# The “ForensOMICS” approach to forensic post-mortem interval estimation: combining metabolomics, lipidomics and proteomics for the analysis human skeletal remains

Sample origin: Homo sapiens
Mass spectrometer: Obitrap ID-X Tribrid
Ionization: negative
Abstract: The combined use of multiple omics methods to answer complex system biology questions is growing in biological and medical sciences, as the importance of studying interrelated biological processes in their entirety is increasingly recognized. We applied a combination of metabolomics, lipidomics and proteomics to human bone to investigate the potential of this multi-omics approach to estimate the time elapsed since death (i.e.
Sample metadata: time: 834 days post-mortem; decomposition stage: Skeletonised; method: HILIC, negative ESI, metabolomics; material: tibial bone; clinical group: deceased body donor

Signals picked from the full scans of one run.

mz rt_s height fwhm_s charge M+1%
543.464 339 5.3e4 7 1 41
516.417 339 4.5e4 6 1 52
1068.637 339 4.2e4 8 - -
557.480 340 1.6e5 6 1 39
605.472 342 1.9e5 6 1 35
702.459 342 1.2e5 5 1 43
656.470 342 7.2e4 6 - -
766.509 342 4.2e4 6 - -
754.461 342 1.6e5 7 1 52
513.429 342 9.3e4 9 1 42
879.548 342 6.5e4 9 1 67
564.534 342 6.3e4 7 1 48
721.548 342 4.1e4 6 - -
833.559 342 3.5e4 8 - -
755.543 343 1.3e5 8 - -
542.477 343 8.3e4 6 1 36
890.435 343 4.7e4 6 1 72
577.481 343 4.7e4 8 - -
627.493 343 3.7e4 5 - -
733.502 343 3.4e4 8 - -
822.448 343 7.7e4 7 1 52
779.587 343 5.9e4 6 - -
559.434 343 4.5e4 10 - -
489.429 344 1.8e5 5 1 31
560.347 344 8.0e4 40 - -
409.309 345 9.4e4 6 - -
750.526 345 6.9e4 7 - -
542.433 345 6.2e4 6 - -
552.425 345 6.0e4 6 1 32
756.547 345 5.4e4 7 - -
1067.652 345 4.4e4 8 - -
1129.668 345 4.1e4 6 - -
707.544 345 3.9e4 6 - -
731.329 345 3.7e4 17 - -
552.461 345 1.3e5 5 1 31
525.406 345 4.9e4 6 1 44
1151.696 346 5.5e4 5 1 64
569.452 346 5.5e4 6 1 39
1141.668 347 7.5e4 6 1 67
753.546 347 5.5e4 12 - -
601.273 347 4.9e4 7 - -
509.350 348 9.2e4 61 - -
605.334 348 5.2e4 44 1 22
518.300 348 3.6e4 7 - -
646.478 350 1.5e5 7 1 51
835.531 350 4.6e4 7 1 62
751.534 352 1.4e5 7 1 48
1037.718 352 4.2e4 6 - -
1117.712 353 1.2e5 6 1 53
850.578 353 4.3e4 6 - -
913.598 353 4.3e4 6 1 47
1134.702 353 4.0e4 8 1 66
769.502 353 3.4e4 8 1 57
1107.684 353 1.8e5 8 1 81
490.378 353 8.7e4 6 - -
672.515 353 7.8e4 5 1 47
466.301 353 7.2e4 32 - -
412.121 353 6.2e4 42 1 29
517.298 353 5.3e4 46 - -
1027.690 353 3.5e4 7 1 69
559.344 354 1.7e5 49 - -
655.524 354 1.4e5 5 1 46
1091.694 354 1.2e5 7 1 67
645.495 354 6.2e4 4 - -
801.535 354 5.7e4 5 1 46
767.531 354 5.6e4 7 1 59
410.341 354 4.5e4 5 1 34
1038.722 354 3.7e4 7 - -
757.417 354 6.0e4 6 1 60
633.411 354 4.7e4 5 - -
660.431 355 8.1e4 5 1 32
723.539 355 5.2e4 6 1 43
511.277 355 9.3e4 6 1 37
823.531 355 6.5e4 12 1 46
649.477 355 3.4e4 6 1 47
873.590 358 1.2e5 6 1 51
844.614 358 6.5e4 8 1 46
759.596 358 3.8e4 8 - -
822.593 358 1.3e5 6 1 59
769.558 358 1.2e5 6 - -
674.473 358 8.5e4 6 1 29
893.564 358 6.5e4 6 1 66
771.557 358 4.9e4 6 1 36
1172.767 358 4.2e4 5 1 77
1010.700 358 3.9e4 5 1 49
847.574 358 3.7e4 3 - -
593.524 358 3.5e4 6 - -
1182.796 359 3.4e4 5 - -
628.467 359 3.4e4 6 - -
721.500 360 5.9e4 6 1 48
374.905 360 5.1e4 82 - -
572.850 360 3.9e4 53 - -
780.591 360 1.0e5 6 - -
770.561 360 4.8e4 6 - -
1155.683 361 1.1e5 7 - -
1165.712 361 8.1e4 7 1 65
1157.685 361 8.1e4 8 1 45
442.892 361 5.6e4 125 - -
773.376 361 5.2e4 43 - -
611.466 361 3.8e4 7 - -
605.490 362 6.5e4 6 1 49
644.849 362 4.8e4 50 - -
1156.687 363 8.1e4 8 - -
835.613 363 7.8e4 7 1 45
748.518 363 6.4e4 7 1 31
795.536 363 4.6e4 5 1 52
626.453 363 4.3e4 8 - -
830.598 363 1.9e5 7 1 55
745.581 363 1.1e5 7 1 55
483.326 363 8.3e4 58 - -
632.508 363 6.0e4 6 - -
831.547 364 5.1e4 5 1 67
903.570 364 3.8e4 6 - -
636.481 364 1.5e5 12 1 37
833.559 364 1.3e5 5 1 45
747.516 364 1.1e5 9 - -
503.409 364 9.3e4 7 1 27
588.474 364 7.8e4 6 - -
1117.693 364 5.8e4 6 1 71
712.480 364 4.6e4 8 1 59
885.596 364 4.3e4 7 1 72
673.524 364 3.8e4 4 - -
538.483 364 3.4e4 6 - -
598.503 365 1.7e5 7 1 45
1129.668 365 1.4e5 6 1 65
1139.696 365 8.8e4 7 1 71
804.583 365 7.5e4 6 - -
719.564 365 5.4e4 6 1 49
908.571 365 3.8e4 8 - -
615.493 366 5.6e4 6 1 48
1068.665 366 3.9e4 7 1 70
590.473 366 3.7e4 6 - -
602.498 366 5.0e4 6 1 37
572.487 366 4.6e4 11 - -
589.479 366 4.2e4 14 - -
586.482 367 1.9e5 6 1 43
511.277 367 6.4e4 6 1 48
774.376 367 3.6e4 15 - -
612.497 367 1.4e5 7 1 43
1121.699 367 1.4e5 7 1 108
772.374 367 7.8e4 55 - -
1132.731 367 5.4e4 8 1 55
913.805 367 3.7e4 6 1 60
943.200 368 8.6e4 6 1 71
849.546 368 5.4e4 7 1 45
424.320 368 3.8e4 6 - -
535.432 368 3.6e4 6 1 31
624.438 369 1.6e5 7 1 45
651.457 369 1.5e5 6 1 40
968.220 369 9.4e4 6 1 83
941.201 369 7.1e4 6 1 93
799.718 369 4.0e4 8 1 72
673.477 369 3.6e4 6 - -
1105.712 369 1.7e5 7 1 72
1131.729 369 8.2e4 6 - -
748.442 369 4.4e4 6 1 57
631.513 370 4.8e4 6 - -
702.454 370 4.0e4 5 1 49
727.387 370 3.7e4 11 - -
488.322 370 3.5e4 44 - -
377.299 370 3.4e4 48 - -
445.258 370 1.0e5 48 - -
817.603 370 6.9e4 8 1 69
650.367 370 4.5e4 19 - -
596.487 371 5.1e4 5 1 43
779.561 372 7.7e4 3 1 68
649.470 372 3.6e4 4 - -
575.429 372 7.3e4 9 1 51
567.534 372 3.4e4 8 1 50
830.558 373 1.1e5 5 1 61
540.461 373 5.9e4 6 1 47
898.545 373 4.1e4 5 - -
632.451 374 9.8e4 5 1 60
508.874 374 6.6e4 42 - -
535.508 375 1.6e5 6 1 51
754.540 375 1.3e5 8 - -
846.619 375 1.3e5 9 - -
662.474 375 1.2e5 5 1 41
917.585 375 1.2e5 8 1 54
805.692 375 8.5e4 6 1 57
900.614 375 8.1e4 9 - -
805.674 375 5.9e4 5 - -
841.522 375 5.7e4 8 1 62
616.456 375 5.2e4 5 - -
602.498 376 7.0e4 6 1 53
570.472 376 6.5e4 5 1 60
761.602 376 6.3e4 9 - -
899.611 377 1.5e5 9 - -
1143.683 377 9.9e4 7 - -
1053.780 377 9.7e4 9 1 76
871.580 377 6.9e4 9 - -
888.504 377 5.5e4 8 - -
847.619 377 4.7e4 7 - -
696.567 377 4.5e4 13 - -
941.579 377 3.8e4 9 - -
820.516 378 1.8e5 7 - -
733.580 378 1.4e5 6 1 43
706.597 378 1.0e5 7 1 47
742.501 378 8.0e4 8 - -
905.527 378 5.6e4 9 1 73
